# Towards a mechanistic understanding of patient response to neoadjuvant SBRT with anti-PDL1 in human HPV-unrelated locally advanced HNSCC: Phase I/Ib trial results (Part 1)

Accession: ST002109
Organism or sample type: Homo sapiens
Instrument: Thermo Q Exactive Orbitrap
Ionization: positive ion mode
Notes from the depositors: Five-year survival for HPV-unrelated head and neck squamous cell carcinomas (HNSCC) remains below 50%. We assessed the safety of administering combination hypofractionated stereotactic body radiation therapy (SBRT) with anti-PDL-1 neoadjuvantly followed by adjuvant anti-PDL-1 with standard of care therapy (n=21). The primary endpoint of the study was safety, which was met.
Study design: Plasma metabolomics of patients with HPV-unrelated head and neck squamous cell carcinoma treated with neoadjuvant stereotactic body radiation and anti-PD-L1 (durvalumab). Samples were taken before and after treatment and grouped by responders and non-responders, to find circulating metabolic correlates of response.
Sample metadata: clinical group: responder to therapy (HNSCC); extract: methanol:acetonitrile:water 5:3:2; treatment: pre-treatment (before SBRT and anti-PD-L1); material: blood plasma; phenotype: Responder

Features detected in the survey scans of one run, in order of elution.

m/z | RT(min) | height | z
281.052 | 3.51 | 1.9e4 | -
142.089 | 3.51 | 1.8e4 | -
299.079 | 3.51 | 1.7e4 | -
132.066 | 3.51 | 1.6e4 | -
83.040 | 3.52 | 4.6e4 | -
595.135 | 3.52 | 2.6e4 | -
118.040 | 3.52 | 1.9e4 | -
189.077 | 3.52 | 3.5e4 | -
149.071 | 3.52 | 3.3e4 | -
133.076 | 3.52 | 3.1e4 | -
83.074 | 3.52 | 2.3e4 | -
185.082 | 3.52 | 2.1e4 | -
84.069 | 3.52 | 1.9e4 | -
138.995 | 3.53 | 8.7e4 | -
107.048 | 3.53 | 2.7e4 | -
75.032 | 3.53 | 2.1e4 | -
168.065 | 3.53 | 1.8e4 | -
99.075 | 3.54 | 6.9e4 | -
178.081 | 3.54 | 1.8e4 | -
151.070 | 3.54 | 1.5e4 | -
82.043 | 3.55 | 6.7e4 | -
123.043 | 3.55 | 3.1e4 | -
101.048 | 3.55 | 3.0e4 | -
97.060 | 3.55 | 2.9e4 | -
171.138 | 3.55 | 1.8e4 | -
149.023 | 3.55 | 5.8e4 | -
138.086 | 3.55 | 4.9e4 | -
212.093 | 3.55 | 2.5e4 | -
115.076 | 3.55 | 2.1e4 | -
164.106 | 3.55 | 1.9e4 | -
248.059 | 3.55 | 1.9e4 | -
91.051 | 3.55 | 1.6e4 | -
299.079 | 3.55 | 1.6e4 | -
170.096 | 3.55 | 1.5e4 | -
446.120 | 3.56 | 5.7e4 | -
141.053 | 3.56 | 4.9e4 | -
126.079 | 3.56 | 4.0e4 | -
189.101 | 3.56 | 3.0e4 | -
94.041 | 3.56 | 2.6e4 | -
299.258 | 3.56 | 2.6e4 | -
243.135 | 3.56 | 2.3e4 | -
167.931 | 3.56 | 2.1e4 | -
297.242 | 3.56 | 2.1e4 | -
115.039 | 3.56 | 1.6e4 | -
255.135 | 3.56 | 1.3e4 | -
108.069 | 3.57 | 6.1e4 | -
585.270 | 3.57 | 5.3e4 | -
123.079 | 3.57 | 1.4e5 | -
139.050 | 3.57 | 6.5e4 | -
667.176 | 3.57 | 5.1e4 | -
97.072 | 3.57 | 2.3e4 | -
157.097 | 3.57 | 2.3e4 | -
73.066 | 3.57 | 1.9e4 | -
82.053 | 3.58 | 1.9e5 | -
205.108 | 3.58 | 9.1e4 | -
133.064 | 3.58 | 7.3e4 | -
79.043 | 3.58 | 6.1e4 | -
168.040 | 3.58 | 5.3e4 | -
97.053 | 3.58 | 4.5e4 | -
66.035 | 3.58 | 4.3e4 | -
128.071 | 3.58 | 4.3e4 | -
86.037 | 3.58 | 4.1e4 | -
147.079 | 3.58 | 3.6e4 | -
73.049 | 3.58 | 3.1e4 | -
155.118 | 3.58 | 3.0e4 | -
158.081 | 3.58 | 1.9e4 | -
92.038 | 3.58 | 1.6e4 | -
105.045 | 3.58 | 1.3e5 | -
73.053 | 3.58 | 8.7e4 | -
171.076 | 3.58 | 4.0e4 | -
167.093 | 3.60 | 2.5e5 | 1
153.090 | 3.60 | 2.5e5 | -
135.067 | 3.60 | 2.4e5 | -
82.066 | 3.60 | 1.7e5 | -
174.090 | 3.60 | 1.7e5 | -
136.051 | 3.60 | 1.4e5 | -
151.074 | 3.60 | 1.1e5 | -
93.045 | 3.60 | 9.7e4 | -
190.072 | 3.60 | 8.8e4 | -
593.157 | 3.60 | 6.5e4 | -
125.084 | 3.60 | 4.8e4 | -
255.232 | 3.60 | 4.6e4 | -
389.112 | 3.60 | 4.1e4 | -
118.065 | 3.60 | 3.8e4 | -
230.104 | 3.60 | 3.5e4 | -
391.284 | 3.60 | 3.5e4 | -
178.072 | 3.60 | 3.3e4 | -
298.082 | 3.60 | 2.9e4 | -
83.074 | 3.60 | 2.9e4 | -
201.101 | 3.60 | 2.7e4 | -
106.053 | 3.60 | 2.6e4 | -
164.069 | 3.60 | 2.5e4 | -
205.096 | 3.60 | 2.4e4 | -
213.098 | 3.60 | 2.3e4 | -
114.030 | 3.60 | 1.8e4 | -
111.056 | 3.60 | 2.5e5 | -
112.051 | 3.60 | 2.3e5 | -
112.064 | 3.60 | 2.2e5 | -
142.061 | 3.60 | 2.1e5 | -
150.066 | 3.60 | 2.1e5 | -
127.087 | 3.60 | 1.7e5 | -
123.079 | 3.60 | 1.6e5 | -
141.066 | 3.60 | 1.6e5 | -
195.088 | 3.60 | 1.3e5 | -
297.082 | 3.60 | 1.3e5 | -
127.050 | 3.60 | 1.3e5 | -
150.090 | 3.60 | 1.2e5 | -
519.139 | 3.60 | 1.0e5 | 1
181.072 | 3.60 | 1.0e5 | -
79.030 | 3.60 | 1.0e5 | -
143.931 | 3.60 | 9.8e4 | -
111.079 | 3.60 | 9.4e4 | -
162.090 | 3.60 | 8.7e4 | -
121.076 | 3.60 | 8.1e4 | -
165.090 | 3.60 | 7.6e4 | -
128.058 | 3.60 | 7.6e4 | -
198.087 | 3.60 | 7.3e4 | -
153.077 | 3.60 | 7.2e4 | -
211.082 | 3.60 | 7.2e4 | -
130.061 | 3.60 | 5.5e4 | -
279.159 | 3.60 | 5.4e4 | -
180.090 | 3.60 | 5.2e4 | -
183.088 | 3.60 | 5.1e4 | -
109.064 | 3.60 | 5.1e4 | -
170.056 | 3.60 | 5.1e4 | -
225.098 | 3.60 | 4.6e4 | -
167.056 | 3.60 | 4.3e4 | -
149.045 | 3.60 | 3.4e4 | -
143.045 | 3.60 | 3.2e4 | -
322.078 | 3.60 | 2.9e4 | -
271.227 | 3.60 | 2.7e4 | -
281.247 | 3.60 | 2.1e4 | -
118.050 | 3.61 | 2.0e5 | -
99.092 | 3.61 | 2.3e5 | -
86.061 | 3.61 | 1.5e5 | -
92.035 | 3.61 | 1.2e5 | -
123.092 | 3.61 | 7.8e4 | -
117.022 | 3.61 | 6.7e4 | -
92.027 | 3.61 | 2.6e4 | -
211.119 | 3.61 | 1.5e4 | -
97.064 | 3.62 | 2.3e5 | -
98.048 | 3.62 | 1.9e5 | -
97.040 | 3.62 | 1.6e5 | -
100.076 | 3.62 | 8.8e4 | -
117.030 | 3.62 | 7.9e4 | -
103.051 | 3.62 | 6.7e4 | -
106.041 | 3.62 | 6.5e4 | -
141.102 | 3.62 | 6.0e4 | -
80.038 | 3.62 | 5.6e4 | -
139.087 | 3.62 | 5.4e4 | -
114.055 | 3.62 | 5.0e4 | -
114.103 | 3.62 | 4.9e4 | -
128.046 | 3.62 | 4.8e4 | -
100.027 | 3.62 | 4.3e4 | -
144.077 | 3.62 | 2.8e4 | -
102.068 | 3.62 | 1.8e4 | -
71.025 | 3.62 | 1.8e4 | -
123.075 | 3.63 | 1.6e5 | -
125.082 | 3.63 | 1.6e5 | -
72.082 | 3.63 | 1.4e5 | -
113.108 | 3.63 | 1.3e5 | -
88.040 | 3.63 | 7.8e4 | -
99.020 | 3.63 | 5.2e4 | -
89.072 | 3.63 | 4.4e4 | -
220.083 | 3.63 | 4.0e4 | -
127.106 | 3.63 | 4.0e4 | -
73.077 | 3.63 | 3.9e4 | -
169.108 | 3.63 | 3.7e4 | -
192.088 | 3.63 | 3.4e4 | -
70.041 | 3.63 | 3.3e4 | -
85.029 | 3.63 | 2.9e4 | -
253.216 | 3.63 | 2.8e4 | -
89.035 | 3.63 | 2.5e4 | -
181.145 | 3.63 | 2.5e4 | -
119.019 | 3.63 | 2.2e4 | -
102.092 | 3.63 | 9.6e4 | -
125.108 | 3.63 | 8.6e4 | -
139.123 | 3.63 | 3.2e4 | -
108.081 | 3.63 | 3.2e4 | -
85.068 | 3.63 | 3.2e4 | -
164.095 | 3.63 | 2.7e4 | -
173.079 | 3.63 | 2.4e4 | -
129.102 | 3.64 | 3.3e4 | -
180.124 | 3.64 | 3.2e4 | -
127.062 | 3.64 | 2.1e4 | -
142.123 | 3.64 | 2.0e4 | -
356.070 | 3.64 | 1.9e4 | -
193.072 | 3.65 | 6.9e4 | -
113.060 | 3.65 | 5.5e4 | -
156.066 | 3.65 | 2.5e4 | -
243.135 | 3.65 | 2.4e4 | -
228.232 | 3.65 | 1.7e4 | -
139.074 | 3.66 | 2.5e5 | -
94.053 | 3.66 | 2.4e5 | -
177.077 | 3.66 | 2.4e5 | -
202.109 | 3.66 | 1.9e5 | -
177.113 | 3.66 | 1.9e5 | 1
156.077 | 3.66 | 1.9e5 | -
147.067 | 3.66 | 1.9e5 | -
123.067 | 3.66 | 1.8e5 | -
